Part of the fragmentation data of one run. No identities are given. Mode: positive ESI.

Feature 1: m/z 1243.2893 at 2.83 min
{"msms": [[633.140, 100], [303.047, 43], [634.142, 26], [331.098, 24], [304.049, 9], [649.099, 9], [629.051, 8], [635.145, 7], [476.083, 6], [326.036, 5], [632.095, 5], [347.064, 4], [325.030, 4]]}

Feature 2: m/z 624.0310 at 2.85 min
{"msms": [[622.028, 100], [540.004, 11], [477.988, 6], [558.017, 4]]}

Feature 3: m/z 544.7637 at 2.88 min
{"msms": [[544.762, 100], [145.046, 9], [536.259, 8], [114.089, 7], [269.183, 7], [535.765, 6], [543.241, 5], [448.338, 5], [163.057, 4], [251.175, 4], [147.116, 4], [455.186, 4], [287.201, 4], [195.113, 4]]}

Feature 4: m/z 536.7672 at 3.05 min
{"msms": [[536.768, 100], [534.753, 21], [457.203, 18], [527.760, 16], [535.252, 15], [528.259, 13], [456.194, 9], [526.751, 9], [457.705, 8], [432.345, 6], [289.069, 5], [456.697, 5], [145.048, 5], [527.259, 5]]}

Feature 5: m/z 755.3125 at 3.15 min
{"msms": [[369.106, 100], [566.212, 49], [400.121, 35], [368.098, 31], [401.130, 30], [347.121, 22], [315.094, 19], [370.109, 16], [567.214, 16], [534.182, 15], [220.094, 7], [506.191, 7], [234.112, 7], [207.062, 6]]}

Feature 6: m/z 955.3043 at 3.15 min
{"msms": [[303.047, 100], [165.089, 17], [304.050, 15], [137.095, 11], [327.140, 6]]}

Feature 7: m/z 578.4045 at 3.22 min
{"msms": [[578.405, 100], [255.209, 16], [560.393, 5], [161.131, 4], [435.272, 4], [256.212, 3], [561.395, 3], [114.090, 2], [576.388, 2], [147.114, 2], [273.218, 2], [159.115, 1], [436.274, 1], [145.099, 1]]}

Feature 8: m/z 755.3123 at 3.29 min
{"msms": [[369.106, 100], [566.212, 82], [401.131, 40], [400.123, 40], [368.098, 37], [567.214, 27], [370.107, 24], [534.185, 22], [347.122, 22], [315.095, 16], [402.133, 8], [568.218, 8], [535.189, 8], [538.217, 7]]}

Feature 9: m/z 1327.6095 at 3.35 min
{"msms": [[415.319, 100], [417.334, 43], [416.322, 25], [163.058, 21], [145.047, 17], [577.370, 15], [181.120, 15], [579.386, 14], [215.177, 14], [397.304, 12], [399.323, 10], [115.036, 10], [295.099, 10], [325.109, 10]]}

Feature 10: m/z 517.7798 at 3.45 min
{"msms": [[416.352, 100], [417.355, 25], [145.048, 16], [163.058, 13], [255.209, 9], [127.037, 6], [115.038, 5], [97.027, 5], [418.357, 5]]}

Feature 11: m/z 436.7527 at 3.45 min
{"msms": [[416.352, 100], [417.355, 26], [145.048, 7], [273.219, 6], [255.209, 5], [163.059, 4], [418.356, 4]]}

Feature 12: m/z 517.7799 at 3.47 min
{"msms": [[416.352, 100], [417.354, 25], [145.048, 17], [163.058, 12], [255.209, 9], [115.038, 7], [127.038, 6], [97.027, 5], [133.048, 5], [273.220, 4], [418.357, 4]]}

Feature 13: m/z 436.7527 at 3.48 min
{"msms": [[416.351, 100], [417.354, 25], [145.047, 9], [255.208, 6], [273.220, 6], [163.058, 6], [418.356, 4]]}

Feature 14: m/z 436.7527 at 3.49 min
{"msms": [[416.352, 100], [417.354, 27], [145.048, 6], [255.208, 5], [163.058, 5], [273.220, 5]]}

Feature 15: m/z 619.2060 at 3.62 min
{"msms": [[540.004, 100], [477.987, 37], [475.992, 36], [558.015, 32], [163.058, 23], [145.048, 19], [393.969, 19], [415.971, 17], [528.770, 15], [455.985, 13], [413.975, 13], [125.990, 11], [351.959, 10], [331.950, 10]]}

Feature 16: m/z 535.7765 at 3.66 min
{"msms": [[535.776, 100], [207.065, 12], [527.268, 9], [526.770, 9], [145.048, 7], [414.336, 7], [457.201, 7], [163.056, 6], [527.773, 6], [430.367, 6], [479.135, 4], [417.355, 4], [416.349, 4], [533.211, 4]]}

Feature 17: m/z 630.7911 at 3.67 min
{"msms": [[207.063, 100], [416.350, 34], [630.788, 22], [417.351, 16], [560.235, 15], [623.289, 15], [414.333, 15], [175.037, 14], [622.795, 13], [255.209, 12], [369.117, 12], [578.407, 12], [161.131, 11], [560.738, 9]]}

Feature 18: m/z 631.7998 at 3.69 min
{"msms": [[631.800, 100], [207.063, 35], [416.350, 18], [622.794, 12], [560.232, 9], [623.294, 8], [417.352, 6], [161.130, 6], [560.733, 6], [175.037, 6], [208.065, 6], [578.402, 5], [623.797, 4], [369.116, 4]]}

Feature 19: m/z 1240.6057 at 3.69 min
{"msms": [[207.063, 100], [1240.605, 60], [255.208, 21], [369.116, 20], [208.065, 14], [175.036, 13], [416.350, 13], [784.459, 8], [273.218, 8], [398.340, 6], [161.131, 5], [641.332, 4], [126.125, 4]]}

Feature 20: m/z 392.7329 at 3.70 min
{"msms": [[207.063, 100], [175.037, 45], [147.042, 14], [208.067, 11], [273.219, 8], [255.208, 8], [161.130, 8], [119.048, 8], [176.040, 5]]}

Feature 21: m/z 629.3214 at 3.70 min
{"msms": [[207.063, 100], [416.350, 54], [622.792, 21], [417.352, 18], [161.130, 17], [560.232, 17], [578.405, 16], [623.291, 16], [175.037, 15], [369.115, 11], [208.066, 11], [145.048, 11], [560.733, 11], [255.209, 10]]}

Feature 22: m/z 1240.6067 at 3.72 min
{"msms": [[207.063, 100], [1240.609, 45], [369.116, 25], [255.208, 15], [208.066, 13], [273.219, 10], [175.037, 9], [416.350, 9], [126.127, 6], [784.460, 5], [1223.594, 5], [1222.602, 4], [641.327, 4]]}

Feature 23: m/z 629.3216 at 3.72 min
{"msms": [[207.062, 100], [416.350, 52], [622.795, 21], [175.036, 21], [417.354, 16], [161.130, 14], [578.397, 12], [623.293, 11], [560.234, 11], [369.115, 10], [208.066, 9], [114.089, 8], [560.728, 8], [479.142, 7]]}

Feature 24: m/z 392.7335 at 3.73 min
{"msms": [[207.063, 100], [175.036, 51], [147.042, 15], [255.208, 14], [273.220, 11], [161.131, 11], [208.067, 10], [119.048, 8], [176.041, 6], [256.210, 4], [369.116, 4]]}

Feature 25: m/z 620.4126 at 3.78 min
{"msms": [[540.004, 100], [558.014, 39], [477.988, 38], [620.412, 34], [393.969, 32], [475.992, 26], [455.984, 19], [413.976, 16], [331.952, 16], [415.970, 12], [541.007, 12], [207.063, 11], [351.957, 11], [255.206, 11]]}

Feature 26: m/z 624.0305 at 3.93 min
{"msms": [[622.029, 100], [540.005, 15], [477.986, 7], [558.014, 5]]}

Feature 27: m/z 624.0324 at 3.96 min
{"msms": [[622.029, 100], [540.005, 15], [455.987, 4], [475.992, 4], [477.987, 4]]}

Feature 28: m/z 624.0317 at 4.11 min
{"msms": [[622.029, 100], [540.004, 13], [477.988, 6]]}

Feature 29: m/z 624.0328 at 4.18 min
{"msms": [[622.028, 100], [540.004, 13], [477.987, 5], [558.013, 5], [455.986, 4]]}

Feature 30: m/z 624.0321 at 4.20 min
{"msms": [[622.029, 100], [540.006, 13], [477.988, 6], [558.015, 5], [393.968, 4]]}

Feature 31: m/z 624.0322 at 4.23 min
{"msms": [[622.028, 100], [540.004, 11], [477.987, 6]]}

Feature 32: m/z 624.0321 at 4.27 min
{"msms": [[622.028, 100], [540.005, 16], [477.988, 6], [558.013, 5], [393.970, 4], [475.990, 4]]}

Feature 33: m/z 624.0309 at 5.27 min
{"msms": [[622.028, 100], [540.005, 11], [477.988, 5]]}

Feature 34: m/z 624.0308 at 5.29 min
{"msms": [[622.028, 100], [540.005, 14], [477.987, 7], [558.014, 4]]}

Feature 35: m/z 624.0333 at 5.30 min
{"msms": [[622.029, 100], [540.004, 15], [477.990, 6], [558.015, 4], [393.970, 4]]}

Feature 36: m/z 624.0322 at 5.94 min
{"msms": [[622.029, 100], [540.005, 17], [558.016, 5], [477.989, 5], [475.991, 4], [455.985, 4]]}

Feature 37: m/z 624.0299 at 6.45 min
{"msms": [[622.029, 100], [540.005, 16], [477.988, 6], [558.014, 5], [455.986, 5]]}

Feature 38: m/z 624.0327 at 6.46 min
{"msms": [[622.028, 100], [540.005, 16], [477.987, 7], [393.967, 5], [558.016, 5], [475.992, 4], [413.974, 4]]}

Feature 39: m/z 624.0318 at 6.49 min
{"msms": [[622.029, 100], [540.004, 14], [477.988, 7], [558.015, 7]]}

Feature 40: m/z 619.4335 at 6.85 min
{"msms": [[540.005, 100], [477.987, 47], [558.017, 39], [393.970, 24], [475.995, 22], [415.971, 20], [455.987, 20], [619.438, 18], [413.977, 17], [289.940, 17], [331.952, 16], [541.006, 13], [248.979, 12], [287.947, 9]]}

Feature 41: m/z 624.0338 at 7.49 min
{"msms": [[622.029, 100], [540.005, 13], [477.988, 7], [558.015, 6], [455.985, 4]]}

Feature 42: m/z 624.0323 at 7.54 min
{"msms": [[622.028, 100], [540.004, 16], [477.987, 7], [558.014, 6], [475.993, 4]]}

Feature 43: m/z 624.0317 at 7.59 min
{"msms": [[622.029, 100], [540.004, 13], [558.017, 8], [477.987, 6]]}

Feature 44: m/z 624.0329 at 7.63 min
{"msms": [[622.029, 100], [540.005, 19], [477.988, 8], [558.017, 5], [393.969, 5]]}

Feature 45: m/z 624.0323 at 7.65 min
{"msms": [[622.029, 100], [540.006, 11], [477.988, 6], [558.014, 5], [475.991, 4]]}

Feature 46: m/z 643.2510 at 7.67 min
{"msms": [[643.249, 100], [567.295, 8], [600.325, 6], [599.317, 6], [568.299, 4]]}

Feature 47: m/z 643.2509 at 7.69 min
{"msms": [[643.251, 100], [567.296, 2], [599.318, 2]]}

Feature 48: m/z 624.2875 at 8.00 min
{"msms": [[622.028, 100], [545.252, 26], [540.006, 18], [605.274, 14], [546.255, 10], [573.247, 8], [477.987, 8], [393.969, 7], [475.990, 6], [606.276, 6], [558.013, 5], [624.287, 5], [455.984, 5]]}

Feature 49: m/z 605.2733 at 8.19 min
{"msms": [[547.269, 100], [605.275, 70], [548.271, 33], [461.228, 14], [487.243, 14], [575.264, 12], [473.232, 10], [519.233, 10], [545.258, 10], [459.214, 9], [505.227, 8], [462.240, 8], [460.226, 8], [579.289, 7]]}

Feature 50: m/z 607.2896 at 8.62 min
{"msms": [[607.290, 100], [547.268, 38], [548.269, 17], [303.044, 12], [461.224, 7]]}

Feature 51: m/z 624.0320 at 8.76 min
{"msms": [[622.029, 100], [540.005, 11], [558.017, 6], [477.988, 5], [393.968, 4]]}

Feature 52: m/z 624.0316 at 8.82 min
{"msms": [[622.028, 100], [540.005, 12], [477.988, 5], [558.014, 5]]}

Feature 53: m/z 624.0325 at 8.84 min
{"msms": [[622.029, 100], [540.005, 15], [477.987, 7], [475.993, 5], [455.986, 5], [558.015, 4], [393.968, 4]]}

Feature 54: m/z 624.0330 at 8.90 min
{"msms": [[622.029, 100], [540.005, 13], [477.990, 6], [393.969, 5], [558.012, 5]]}

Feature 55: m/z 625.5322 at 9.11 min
{"msms": [[622.029, 100], [623.031, 65], [540.006, 18], [541.010, 11], [477.984, 9], [475.992, 8], [624.031, 8], [558.022, 8], [393.967, 7], [413.975, 6], [161.132, 6], [135.113, 5], [625.527, 5], [455.981, 5]]}

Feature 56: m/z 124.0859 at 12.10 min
{"msms": [[124.086, 100], [107.060, 11]]}

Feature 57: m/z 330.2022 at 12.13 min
{"msms": [[165.112, 100], [124.086, 73], [207.122, 69], [230.138, 35], [148.085, 24], [166.097, 16], [166.113, 15], [231.122, 9], [208.125, 9], [125.088, 9], [240.264, 8], [190.097, 6], [272.150, 6], [189.111, 5]]}

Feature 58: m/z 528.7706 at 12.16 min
{"msms": [[528.770, 100], [457.204, 21], [519.766, 14], [416.354, 9], [161.130, 9], [520.265, 6], [226.949, 6], [457.706, 5], [158.963, 5], [518.756, 5], [417.348, 4], [458.716, 4], [124.112, 4], [458.215, 4]]}

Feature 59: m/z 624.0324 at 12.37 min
{"msms": [[622.029, 100], [540.005, 13], [477.987, 6], [558.014, 5]]}

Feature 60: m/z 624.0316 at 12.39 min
{"msms": [[622.028, 100], [540.004, 12], [558.016, 5], [477.988, 5]]}

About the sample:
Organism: Solanum lycopersicum
Acquired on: maXis
Method: maXis QTOF, C18, positive mode
Material: petiole
Dataset: 3D Nightshade MaXis
